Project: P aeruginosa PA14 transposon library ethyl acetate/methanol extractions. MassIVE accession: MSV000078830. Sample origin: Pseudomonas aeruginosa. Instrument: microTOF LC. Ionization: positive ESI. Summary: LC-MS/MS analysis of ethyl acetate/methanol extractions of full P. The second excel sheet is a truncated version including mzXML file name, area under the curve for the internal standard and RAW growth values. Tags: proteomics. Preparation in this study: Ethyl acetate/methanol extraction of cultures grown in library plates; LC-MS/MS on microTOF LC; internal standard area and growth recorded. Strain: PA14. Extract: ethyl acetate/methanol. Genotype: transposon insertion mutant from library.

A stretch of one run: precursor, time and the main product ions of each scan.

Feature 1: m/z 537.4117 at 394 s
-----
- Mz = 201.0536 h = 66
- Mz = 249.1332 h = 78
- Mz = 266.2695 h = 100
- Mz = 270.1736 h = 59
- Mz = 271.2012 h = 59
- Mz = 314.2023 h = 78
- Mz = 364.3094 h = 72
- Mz = 495.3852 h = 63
- Mz = 497.2311 h = 66
- Mz = 534.3259 h = 59
-----

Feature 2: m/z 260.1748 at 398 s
-----
- Mz = 133.0520 h = 14
- Mz = 146.0596 h = 33
- Mz = 147.0678 h = 15
- Mz = 175.0664 h = 100
- Mz = 176.0663 h = 25
- Mz = 177.0738 h = 12
- Mz = 186.0826 h = 16
- Mz = 187.0617 h = 20
- Mz = 188.0715 h = 24
- Mz = 189.0721 h = 15
-----

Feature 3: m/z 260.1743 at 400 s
-----
- Mz = 104.0502 h = 15
- Mz = 118.0612 h = 15
- Mz = 146.0525 h = 22
- Mz = 147.0672 h = 13
- Mz = 159.0739 h = 13
- Mz = 175.0680 h = 100
- Mz = 176.0645 h = 26
- Mz = 188.0707 h = 36
- Mz = 200.0697 h = 13
- Mz = 258.1572 h = 14
-----

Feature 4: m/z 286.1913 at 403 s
-----
- Mz = 146.0604 h = 18
- Mz = 147.0688 h = 12
- Mz = 172.0763 h = 10
- Mz = 175.0628 h = 72
- Mz = 183.0655 h = 10
- Mz = 186.0559 h = 100
- Mz = 187.0616 h = 9
- Mz = 188.0718 h = 15
- Mz = 201.0719 h = 9
- Mz = 202.0892 h = 11
-----

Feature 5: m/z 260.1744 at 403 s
-----
- Mz = 146.0604 h = 34
- Mz = 147.0571 h = 15
- Mz = 159.0711 h = 11
- Mz = 175.0633 h = 100
- Mz = 176.0687 h = 20
- Mz = 186.0608 h = 22
- Mz = 188.0723 h = 28
- Mz = 189.0885 h = 12
- Mz = 203.0925 h = 12
- Mz = 258.1473 h = 17
-----

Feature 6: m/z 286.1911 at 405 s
-----
- Mz = 146.0564 h = 26
- Mz = 147.0663 h = 12
- Mz = 172.0763 h = 13
- Mz = 175.0625 h = 69
- Mz = 176.0712 h = 11
- Mz = 186.0572 h = 100
- Mz = 187.0617 h = 33
- Mz = 188.0707 h = 41
- Mz = 200.0700 h = 20
- Mz = 202.0924 h = 16
-----

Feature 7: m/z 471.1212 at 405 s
-----
- Mz = 116.0541 h = 32
- Mz = 172.1164 h = 100
- Mz = 173.1164 h = 29
- Mz = 218.0742 h = 11
- Mz = 286.0367 h = 20
- Mz = 288.0182 h = 12
- Mz = 311.2927 h = 13
- Mz = 312.3016 h = 17
- Mz = 368.3442 h = 38
- Mz = 369.3640 h = 31
-----

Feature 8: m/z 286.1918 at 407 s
-----
- Mz = 146.0561 h = 12
- Mz = 172.0763 h = 8
- Mz = 175.0637 h = 100
- Mz = 176.0673 h = 11
- Mz = 186.0569 h = 95
- Mz = 187.0605 h = 14
- Mz = 188.0752 h = 28
- Mz = 200.0999 h = 7
- Mz = 201.0836 h = 11
- Mz = 202.0851 h = 8
-----

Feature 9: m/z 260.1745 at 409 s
-----
- Mz = 93.0577 h = 19
- Mz = 146.0626 h = 25
- Mz = 147.0702 h = 44
- Mz = 174.0553 h = 13
- Mz = 175.0642 h = 100
- Mz = 176.0635 h = 14
- Mz = 186.0552 h = 44
- Mz = 200.1062 h = 20
- Mz = 215.0915 h = 13
- Mz = 258.1579 h = 17
-----

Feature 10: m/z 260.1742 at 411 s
-----
- Mz = 145.1601 h = 14
- Mz = 146.0600 h = 20
- Mz = 147.0708 h = 56
- Mz = 159.0706 h = 10
- Mz = 160.0707 h = 27
- Mz = 175.0655 h = 100
- Mz = 176.0668 h = 25
- Mz = 186.0533 h = 24
- Mz = 188.0728 h = 28
- Mz = 189.0901 h = 11
-----

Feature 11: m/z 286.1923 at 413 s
-----
- Mz = 146.0585 h = 25
- Mz = 147.0646 h = 15
- Mz = 162.0534 h = 7
- Mz = 174.0522 h = 14
- Mz = 175.0626 h = 70
- Mz = 186.0560 h = 100
- Mz = 187.0568 h = 14
- Mz = 188.0691 h = 17
- Mz = 198.0898 h = 10
- Mz = 200.0728 h = 15
-----

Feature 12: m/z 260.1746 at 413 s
-----
- Mz = 146.0606 h = 19
- Mz = 147.0623 h = 12
- Mz = 155.0599 h = 8
- Mz = 175.0630 h = 100
- Mz = 176.0681 h = 24
- Mz = 186.0637 h = 10
- Mz = 187.0580 h = 15
- Mz = 188.0678 h = 29
- Mz = 189.0891 h = 9
- Mz = 258.1443 h = 9
-----

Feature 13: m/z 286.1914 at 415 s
-----
- Mz = 146.0576 h = 24
- Mz = 175.0625 h = 97
- Mz = 184.0719 h = 9
- Mz = 186.0543 h = 100
- Mz = 187.0590 h = 15
- Mz = 188.0732 h = 41
- Mz = 200.0660 h = 8
- Mz = 201.0804 h = 7
- Mz = 202.0901 h = 15
- Mz = 214.0907 h = 13
-----

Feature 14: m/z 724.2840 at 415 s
-----
- Mz = 359.0438 h = 10
- Mz = 415.1088 h = 11
- Mz = 433.1230 h = 11
- Mz = 667.2018 h = 14
- Mz = 668.2045 h = 7
- Mz = 669.1957 h = 11
- Mz = 683.2305 h = 100
- Mz = 684.2332 h = 36
- Mz = 685.2286 h = 47
- Mz = 686.2361 h = 14
-----

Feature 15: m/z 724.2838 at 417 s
-----
- Mz = 352.1983 h = 6
- Mz = 415.0981 h = 11
- Mz = 549.2220 h = 7
- Mz = 667.2021 h = 7
- Mz = 668.2303 h = 6
- Mz = 683.2360 h = 100
- Mz = 684.2416 h = 38
- Mz = 685.2311 h = 23
- Mz = 686.2281 h = 8
- Mz = 721.3538 h = 15
-----

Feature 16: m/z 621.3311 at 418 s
-----
- Mz = 215.1458 h = 28
- Mz = 223.0521 h = 100
- Mz = 271.2062 h = 20
- Mz = 279.1198 h = 66
- Mz = 280.1183 h = 30
- Mz = 335.1761 h = 19
- Mz = 453.1229 h = 33
- Mz = 509.1873 h = 98
- Mz = 510.1861 h = 25
- Mz = 566.2635 h = 13
-----

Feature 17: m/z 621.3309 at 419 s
-----
- Mz = 215.1438 h = 35
- Mz = 223.0522 h = 75
- Mz = 224.0567 h = 26
- Mz = 271.2165 h = 43
- Mz = 279.1141 h = 100
- Mz = 280.1222 h = 35
- Mz = 335.1717 h = 26
- Mz = 453.1215 h = 64
- Mz = 509.1799 h = 95
- Mz = 510.1928 h = 44
-----

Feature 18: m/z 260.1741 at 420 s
-----
- Mz = 146.0658 h = 13
- Mz = 147.0616 h = 13
- Mz = 148.0700 h = 8
- Mz = 159.0685 h = 10
- Mz = 170.0587 h = 8
- Mz = 175.0644 h = 100
- Mz = 176.0621 h = 9
- Mz = 186.0582 h = 7
- Mz = 188.0676 h = 10
- Mz = 258.1412 h = 10
-----

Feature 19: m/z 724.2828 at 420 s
-----
- Mz = 333.0310 h = 4
- Mz = 359.0402 h = 3
- Mz = 415.1206 h = 4
- Mz = 627.1679 h = 4
- Mz = 667.1934 h = 13
- Mz = 668.2056 h = 7
- Mz = 683.2324 h = 100
- Mz = 684.2394 h = 23
- Mz = 685.2299 h = 27
- Mz = 686.2424 h = 9
-----

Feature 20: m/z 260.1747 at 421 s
-----
- Mz = 115.0540 h = 11
- Mz = 145.0526 h = 10
- Mz = 146.0600 h = 25
- Mz = 147.0708 h = 16
- Mz = 155.0687 h = 11
- Mz = 162.0670 h = 10
- Mz = 175.0651 h = 100
- Mz = 176.0748 h = 10
- Mz = 188.0728 h = 24
- Mz = 258.1568 h = 24
-----

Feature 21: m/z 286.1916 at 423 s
-----
- Mz = 146.0603 h = 28
- Mz = 147.0706 h = 10
- Mz = 159.0735 h = 12
- Mz = 172.0755 h = 20
- Mz = 174.0580 h = 9
- Mz = 175.0625 h = 46
- Mz = 184.0754 h = 11
- Mz = 186.0558 h = 100
- Mz = 187.0646 h = 12
- Mz = 188.0675 h = 24
-----

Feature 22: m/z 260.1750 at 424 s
-----
- Mz = 130.0622 h = 24
- Mz = 147.0675 h = 12
- Mz = 148.0695 h = 12
- Mz = 159.0655 h = 12
- Mz = 173.0887 h = 12
- Mz = 175.0628 h = 100
- Mz = 176.0658 h = 12
- Mz = 186.0549 h = 21
- Mz = 188.0681 h = 37
- Mz = 258.1533 h = 21
-----

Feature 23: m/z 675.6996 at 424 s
-----
- Mz = 83.0842 h = 8
- Mz = 97.0998 h = 8
- Mz = 114.0919 h = 8
- Mz = 212.1996 h = 10
- Mz = 303.3038 h = 21
- Mz = 304.3075 h = 6
- Mz = 321.3164 h = 23
- Mz = 322.3190 h = 7
- Mz = 338.3411 h = 100
- Mz = 339.3417 h = 15
-----

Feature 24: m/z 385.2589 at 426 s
-----
- Mz = 91.0573 h = 4
- Mz = 102.0107 h = 19
- Mz = 118.9726 h = 6
- Mz = 160.9933 h = 59
- Mz = 162.9865 h = 6
- Mz = 231.0973 h = 4
- Mz = 273.1207 h = 100
- Mz = 274.1222 h = 12
- Mz = 275.1193 h = 15
- Mz = 311.2926 h = 4
-----

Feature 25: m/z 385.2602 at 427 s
-----
- Mz = 84.9891 h = 2
- Mz = 102.0134 h = 31
- Mz = 118.9737 h = 8
- Mz = 160.9960 h = 68
- Mz = 161.9975 h = 4
- Mz = 273.1223 h = 100
- Mz = 274.1239 h = 18
- Mz = 275.1175 h = 9
-----

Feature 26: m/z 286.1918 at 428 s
-----
- Mz = 146.0623 h = 22
- Mz = 174.0622 h = 9
- Mz = 175.0633 h = 84
- Mz = 176.0694 h = 11
- Mz = 184.0669 h = 7
- Mz = 186.0562 h = 100
- Mz = 187.0596 h = 13
- Mz = 188.0697 h = 20
- Mz = 202.0862 h = 10
- Mz = 284.2907 h = 9
-----

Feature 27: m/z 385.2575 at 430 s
-----
- Mz = 102.0135 h = 29
- Mz = 118.9778 h = 16
- Mz = 127.0068 h = 3
- Mz = 160.9953 h = 67
- Mz = 162.9906 h = 7
- Mz = 231.1070 h = 4
- Mz = 273.1218 h = 100
- Mz = 274.1201 h = 17
- Mz = 275.1161 h = 7
- Mz = 382.2675 h = 5
-----

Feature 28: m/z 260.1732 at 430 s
-----
- Mz = 146.0588 h = 16
- Mz = 147.0714 h = 21
- Mz = 173.0819 h = 13
- Mz = 175.0640 h = 100
- Mz = 176.0648 h = 10
- Mz = 186.0578 h = 30
- Mz = 188.0703 h = 29
- Mz = 189.0811 h = 11
- Mz = 202.0864 h = 8
- Mz = 258.1518 h = 11
-----

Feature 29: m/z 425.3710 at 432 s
-----
- Mz = 121.1002 h = 20
- Mz = 151.1495 h = 25
- Mz = 183.2122 h = 35
- Mz = 211.0905 h = 28
- Mz = 286.1714 h = 27
- Mz = 311.1484 h = 31
- Mz = 368.3480 h = 30
- Mz = 422.2906 h = 20
- Mz = 422.4740 h = 20
- Mz = 423.3261 h = 100
-----

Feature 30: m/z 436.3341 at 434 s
-----
- Mz = 85.9913 h = 26
- Mz = 223.0919 h = 22
- Mz = 309.0726 h = 28
- Mz = 324.2009 h = 24
- Mz = 380.2554 h = 100
- Mz = 381.2673 h = 30
- Mz = 420.2861 h = 39
- Mz = 421.3051 h = 41
- Mz = 422.3145 h = 25
- Mz = 433.2064 h = 23
-----

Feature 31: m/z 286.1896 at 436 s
-----
- Mz = 146.0606 h = 21
- Mz = 147.0706 h = 13
- Mz = 159.0646 h = 9
- Mz = 174.0570 h = 19
- Mz = 175.0641 h = 81
- Mz = 176.0720 h = 15
- Mz = 186.0584 h = 100
- Mz = 188.0730 h = 45
- Mz = 200.0793 h = 10
- Mz = 201.0802 h = 10
-----

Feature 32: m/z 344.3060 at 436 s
-----
- Mz = 188.0771 h = 26
- Mz = 230.1582 h = 20
- Mz = 231.1524 h = 25
- Mz = 240.2427 h = 38
- Mz = 314.2509 h = 27
- Mz = 328.2621 h = 89
- Mz = 329.2727 h = 88
- Mz = 341.1998 h = 22
- Mz = 341.3084 h = 20
- Mz = 342.2484 h = 100
-----

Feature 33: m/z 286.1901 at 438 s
-----
- Mz = 146.0610 h = 20
- Mz = 162.0536 h = 14
- Mz = 174.0527 h = 10
- Mz = 175.0654 h = 71
- Mz = 186.0570 h = 100
- Mz = 187.0599 h = 20
- Mz = 188.0713 h = 17
- Mz = 198.0882 h = 14
- Mz = 200.0770 h = 13
- Mz = 201.0887 h = 13
-----

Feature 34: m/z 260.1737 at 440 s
-----
- Mz = 144.0421 h = 11
- Mz = 146.0597 h = 43
- Mz = 147.0681 h = 10
- Mz = 159.0637 h = 20
- Mz = 174.0558 h = 10
- Mz = 175.0645 h = 100
- Mz = 176.0629 h = 14
- Mz = 186.0592 h = 31
- Mz = 187.0896 h = 11
- Mz = 188.0730 h = 24
-----

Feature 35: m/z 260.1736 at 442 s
-----
- Mz = 146.0610 h = 16
- Mz = 147.0706 h = 24
- Mz = 174.0558 h = 8
- Mz = 175.0649 h = 100
- Mz = 176.0684 h = 16
- Mz = 186.0510 h = 9
- Mz = 188.0718 h = 31
- Mz = 200.0755 h = 7
- Mz = 201.0818 h = 7
- Mz = 258.1484 h = 24
-----

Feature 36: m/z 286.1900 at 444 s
-----
- Mz = 159.0671 h = 12
- Mz = 175.0639 h = 62
- Mz = 176.0629 h = 14
- Mz = 186.0565 h = 100
- Mz = 187.0547 h = 15
- Mz = 188.0717 h = 27
- Mz = 200.0743 h = 15
- Mz = 201.0786 h = 16
- Mz = 215.0920 h = 12
- Mz = 284.3058 h = 13
-----

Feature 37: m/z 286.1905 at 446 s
-----
- Mz = 157.0523 h = 10
- Mz = 158.0604 h = 8
- Mz = 174.0537 h = 28
- Mz = 175.0623 h = 50
- Mz = 186.0562 h = 100
- Mz = 187.0546 h = 11
- Mz = 188.0680 h = 9
- Mz = 190.0918 h = 10
- Mz = 200.0703 h = 8
- Mz = 258.1891 h = 8
-----

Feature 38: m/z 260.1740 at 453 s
-----
- Mz = 120.0436 h = 32
- Mz = 130.0630 h = 31
- Mz = 132.0770 h = 26
- Mz = 146.0635 h = 45
- Mz = 147.0716 h = 72
- Mz = 158.0602 h = 24
- Mz = 175.0642 h = 100
- Mz = 176.0795 h = 26
- Mz = 186.0551 h = 89
- Mz = 188.0429 h = 26
-----

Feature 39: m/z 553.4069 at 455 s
-----
- Mz = 226.1294 h = 5
- Mz = 263.1975 h = 15
- Mz = 312.1648 h = 9
- Mz = 313.1820 h = 100
- Mz = 314.1881 h = 18
- Mz = 315.1809 h = 7
- Mz = 317.8859 h = 5
- Mz = 460.8288 h = 8
- Mz = 550.6437 h = 11
- Mz = 551.6378 h = 19
-----

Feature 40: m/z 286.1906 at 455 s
-----
- Mz = 133.0530 h = 30
- Mz = 146.0684 h = 74
- Mz = 162.0561 h = 22
- Mz = 174.0554 h = 49
- Mz = 175.0618 h = 56
- Mz = 186.0585 h = 100
- Mz = 187.0556 h = 37
- Mz = 188.0761 h = 54
- Mz = 189.0759 h = 34
- Mz = 202.0768 h = 25
-----

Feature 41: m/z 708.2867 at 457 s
-----
- Mz = 299.0223 h = 11
- Mz = 315.0562 h = 10
- Mz = 383.0808 h = 13
- Mz = 385.0883 h = 10
- Mz = 651.2089 h = 28
- Mz = 652.2034 h = 13
- Mz = 667.2397 h = 100
- Mz = 668.2438 h = 53
- Mz = 669.2349 h = 45
- Mz = 671.2277 h = 12
-----

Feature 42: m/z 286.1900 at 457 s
-----
- Mz = 120.9952 h = 23
- Mz = 146.0530 h = 29
- Mz = 148.0393 h = 23
- Mz = 175.0662 h = 100
- Mz = 176.1641 h = 25
- Mz = 186.0542 h = 82
- Mz = 188.0713 h = 31
- Mz = 200.1013 h = 25
- Mz = 202.0787 h = 20
- Mz = 230.1053 h = 22
-----

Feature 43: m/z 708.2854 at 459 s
-----
- Mz = 315.0619 h = 9
- Mz = 317.0425 h = 8
- Mz = 383.0836 h = 7
- Mz = 433.1267 h = 8
- Mz = 651.2076 h = 25
- Mz = 653.2097 h = 9
- Mz = 667.2394 h = 100
- Mz = 668.2419 h = 26
- Mz = 669.2333 h = 36
- Mz = 670.2380 h = 9
-----

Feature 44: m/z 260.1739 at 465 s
-----
- Mz = 118.0621 h = 24
- Mz = 146.0535 h = 37
- Mz = 147.0644 h = 22
- Mz = 159.0737 h = 61
- Mz = 161.0558 h = 28
- Mz = 174.0542 h = 23
- Mz = 175.0650 h = 100
- Mz = 176.0674 h = 23
- Mz = 186.0568 h = 48
- Mz = 188.0697 h = 45
-----

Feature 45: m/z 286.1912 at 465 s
-----
- Mz = 122.0989 h = 16
- Mz = 146.0612 h = 27
- Mz = 147.0644 h = 31
- Mz = 174.0527 h = 19
- Mz = 175.0616 h = 89
- Mz = 186.0583 h = 100
- Mz = 188.0717 h = 22
- Mz = 240.2340 h = 20
- Mz = 244.1201 h = 14
- Mz = 284.3397 h = 27
-----

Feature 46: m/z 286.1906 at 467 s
-----
- Mz = 118.0691 h = 37
- Mz = 147.0877 h = 25
- Mz = 159.0722 h = 44
- Mz = 172.0858 h = 28
- Mz = 174.0526 h = 30
- Mz = 175.0637 h = 97
- Mz = 186.0547 h = 100
- Mz = 188.0691 h = 86
- Mz = 200.0821 h = 36
- Mz = 202.1059 h = 26
-----

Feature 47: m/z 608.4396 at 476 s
-----
- Mz = 170.9012 h = 100
- Mz = 285.0003 h = 53
- Mz = 502.2240 h = 64
- Mz = 605.4160 h = 29
- Mz = 606.4115 h = 49
-----

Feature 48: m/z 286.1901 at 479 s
-----
- Mz = 158.0780 h = 11
- Mz = 174.0575 h = 21
- Mz = 175.0725 h = 24
- Mz = 176.0675 h = 11
- Mz = 186.0569 h = 27
- Mz = 188.0699 h = 13
- Mz = 200.0636 h = 12
- Mz = 214.0951 h = 21
- Mz = 284.3344 h = 14
- Mz = 286.1869 h = 100
-----

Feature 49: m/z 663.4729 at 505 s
-----
- Mz = 327.0726 h = 17
- Mz = 383.1421 h = 32
- Mz = 384.1334 h = 8
- Mz = 439.2072 h = 60
- Mz = 495.2693 h = 100
- Mz = 496.2642 h = 29
- Mz = 551.3243 h = 68
- Mz = 552.3358 h = 10
- Mz = 607.3854 h = 22
- Mz = 608.3910 h = 7
-----

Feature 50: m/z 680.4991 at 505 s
-----
- Mz = 383.1320 h = 19
- Mz = 439.2033 h = 89
- Mz = 495.2687 h = 92
- Mz = 496.2707 h = 21
- Mz = 551.3282 h = 100
- Mz = 552.3325 h = 29
- Mz = 607.3877 h = 79
- Mz = 608.3929 h = 23
- Mz = 663.4507 h = 27
- Mz = 664.4587 h = 13
-----

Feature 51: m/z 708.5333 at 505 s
-----
- Mz = 383.1385 h = 16
- Mz = 439.2048 h = 53
- Mz = 495.2691 h = 100
- Mz = 496.2703 h = 12
- Mz = 551.3317 h = 63
- Mz = 552.3340 h = 18
- Mz = 607.3867 h = 75
- Mz = 608.3979 h = 16
- Mz = 663.4544 h = 31
- Mz = 664.4588 h = 16
-----

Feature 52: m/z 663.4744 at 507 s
-----
- Mz = 327.0785 h = 10
- Mz = 383.1412 h = 36
- Mz = 439.1965 h = 32
- Mz = 440.2109 h = 9
- Mz = 495.2638 h = 100
- Mz = 496.2657 h = 24
- Mz = 551.3275 h = 46
- Mz = 552.3287 h = 14
- Mz = 607.3841 h = 20
- Mz = 608.4000 h = 14
-----

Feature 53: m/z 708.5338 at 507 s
-----
- Mz = 439.1993 h = 50
- Mz = 440.2058 h = 15
- Mz = 495.2621 h = 87
- Mz = 496.2690 h = 25
- Mz = 551.3237 h = 60
- Mz = 552.3280 h = 29
- Mz = 607.3864 h = 100
- Mz = 608.3894 h = 19
- Mz = 663.4469 h = 35
- Mz = 664.4559 h = 20
-----

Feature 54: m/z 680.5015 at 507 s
-----
- Mz = 383.1389 h = 24
- Mz = 439.2033 h = 40
- Mz = 440.2073 h = 20
- Mz = 495.2621 h = 81
- Mz = 496.2617 h = 20
- Mz = 551.3264 h = 90
- Mz = 552.3325 h = 21
- Mz = 607.3887 h = 100
- Mz = 608.3951 h = 22
- Mz = 663.4562 h = 22
-----

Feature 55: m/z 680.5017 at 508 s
-----
- Mz = 383.1355 h = 17
- Mz = 439.2019 h = 60
- Mz = 440.2028 h = 17
- Mz = 495.2640 h = 100
- Mz = 496.2661 h = 24
- Mz = 551.3242 h = 96
- Mz = 552.3288 h = 29
- Mz = 607.3890 h = 67
- Mz = 608.3889 h = 29
- Mz = 663.4526 h = 28
-----

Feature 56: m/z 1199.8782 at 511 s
-----
- Mz = 537.3956 h = 100
- Mz = 538.3964 h = 23
- Mz = 539.3931 h = 7
- Mz = 685.4352 h = 13
- Mz = 686.4377 h = 4
-----

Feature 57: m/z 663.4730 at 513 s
-----
- Mz = 327.0860 h = 19
- Mz = 383.1437 h = 32
- Mz = 439.2062 h = 60
- Mz = 440.2069 h = 22
- Mz = 495.2667 h = 87
- Mz = 496.2693 h = 33
- Mz = 551.3267 h = 100
- Mz = 552.3312 h = 24
- Mz = 607.3855 h = 26
- Mz = 608.3856 h = 15
-----

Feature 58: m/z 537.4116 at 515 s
-----
- Mz = 118.0268 h = 47
- Mz = 369.2067 h = 100
- Mz = 489.4317 h = 36
- Mz = 502.7620 h = 44
- Mz = 507.4893 h = 55
- Mz = 534.3122 h = 35
-----

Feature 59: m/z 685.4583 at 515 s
-----
- Mz = 147.1100 h = 73
- Mz = 441.2020 h = 83
- Mz = 459.1469 h = 71
- Mz = 495.2727 h = 98
- Mz = 496.2674 h = 61
- Mz = 537.3864 h = 100
- Mz = 538.4210 h = 85
- Mz = 587.3082 h = 61
- Mz = 608.3856 h = 61
- Mz = 682.5851 h = 63
-----

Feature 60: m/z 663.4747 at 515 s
-----
- Mz = 383.1452 h = 15
- Mz = 439.2007 h = 56
- Mz = 440.2017 h = 16
- Mz = 495.2687 h = 100
- Mz = 496.2697 h = 27
- Mz = 551.3268 h = 72
- Mz = 552.3337 h = 26
- Mz = 607.3861 h = 20
- Mz = 608.3806 h = 14
- Mz = 616.6910 h = 13
-----
